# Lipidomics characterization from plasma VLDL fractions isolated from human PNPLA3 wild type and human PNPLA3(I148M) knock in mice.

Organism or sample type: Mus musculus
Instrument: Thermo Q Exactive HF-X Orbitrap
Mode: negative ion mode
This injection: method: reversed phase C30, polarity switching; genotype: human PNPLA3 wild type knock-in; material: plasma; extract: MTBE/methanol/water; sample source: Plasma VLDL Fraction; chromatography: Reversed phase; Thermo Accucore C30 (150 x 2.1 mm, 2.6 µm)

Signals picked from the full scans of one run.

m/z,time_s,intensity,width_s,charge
610.8427,660,6.4e4,7,-
357.0644,660,6.3e4,5,-
514.8938,662,1.3e5,29,-
735.5822,662,8.9e4,19,-
278.1111,662,6.1e4,6,-
840.9421,662,5.3e4,7,-
554.8739,663,1.0e5,31,-
652.8286,664,8.6e4,11,-
538.9262,665,7.7e4,50,-
280.0897,665,7.4e4,8,-
249.0232,665,1.5e5,41,-
224.8104,665,1.4e5,24,-
249.1187,666,9.5e4,25,-
299.0979,666,9.4e4,73,-
467.9483,666,6.7e4,7,-
642.8061,667,7.7e4,6,-
294.9537,669,6.0e4,7,-
552.9425,670,6.1e4,5,-
640.8104,670,6.0e4,8,-
582.8820,672,6.1e4,22,-
472.9358,673,9.8e4,15,-
372.1273,673,6.2e4,6,-
224.8067,673,1.5e5,15,-
248.7290,673,1.0e5,11,-
726.6457,673,9.1e4,24,-
250.9805,673,8.7e4,17,-
362.9416,673,8.0e4,7,-
550.9448,673,7.9e4,42,-
814.6014,673,6.3e4,10,-
249.9639,674,1.1e5,20,-
248.8294,675,1.2e5,81,-
358.8993,676,2.0e5,6,-
350.8674,676,1.9e5,4,-
312.9110,676,1.4e5,29,-
314.9090,676,6.1e4,4,-
301.5262,677,6.9e4,43,-
224.8107,678,1.3e5,34,-
248.8265,678,1.0e5,16,-
582.9091,678,7.8e4,9,-
300.0813,678,7.1e4,6,-
231.0484,678,7.0e4,22,-
440.8899,678,4.9e4,11,-
267.0679,679,8.9e4,37,-
317.0967,679,7.7e4,9,-
425.4004,679,6.2e4,19,-
762.6023,680,7.1e4,12,-
353.9546,681,8.5e4,38,-
253.1449,681,6.8e4,4,-
490.8585,681,4.7e4,8,-
249.9638,682,6.5e4,5,-
334.0263,682,6.4e4,12,-
249.1161,683,1.1e5,9,-
747.6173,683,9.1e4,14,-
228.9052,683,7.0e4,17,-
640.8093,683,6.1e4,7,-
330.1118,685,1.0e5,28,-
278.1111,685,8.3e4,18,-
484.9549,686,7.8e4,52,-
540.8577,686,7.3e4,9,-
466.9448,686,5.1e4,5,-
249.9638,687,9.5e4,9,-
247.7960,688,1.0e5,17,-
299.0979,688,9.5e4,42,-
453.4314,688,5.6e4,10,-
287.0693,688,6.1e4,13,-
249.1191,689,1.0e5,12,-
482.9573,690,9.8e4,27,-
735.5822,691,6.8e4,16,-
550.9445,691,5.9e4,12,-
325.1844,692,9.2e4,10,-
262.9896,693,1.1e5,130,-
294.9537,693,9.0e4,13,-
362.9414,693,8.2e4,25,-
304.9144,693,7.7e4,7,-
439.4161,694,8.7e4,6,-
249.9639,696,1.1e5,11,-
317.0966,696,8.6e4,12,-
236.9298,696,8.9e4,9,-
658.8189,697,7.4e4,8,-
250.9805,698,8.7e4,42,-
472.9359,700,7.3e4,16,-
212.9649,700,6.2e4,10,-
582.8820,701,1.1e5,11,-
455.4110,701,5.9e4,9,-
311.1691,702,7.6e4,42,-
500.9069,702,6.4e4,16,-
552.9421,703,8.2e4,30,-
652.8287,703,6.7e4,15,-
248.9370,704,1.6e5,9,-
249.9638,704,8.6e4,4,-
227.0280,704,7.0e4,8,-
253.1448,706,6.3e4,22,-
245.9889,706,5.9e4,11,-
550.9448,706,4.7e4,10,-
249.0099,707,1.7e5,8,-
249.1162,707,1.1e5,29,-
582.8821,707,7.4e4,7,-
280.0897,707,6.1e4,16,-
250.1592,708,1.1e5,388,-
247.7960,708,7.6e4,16,-
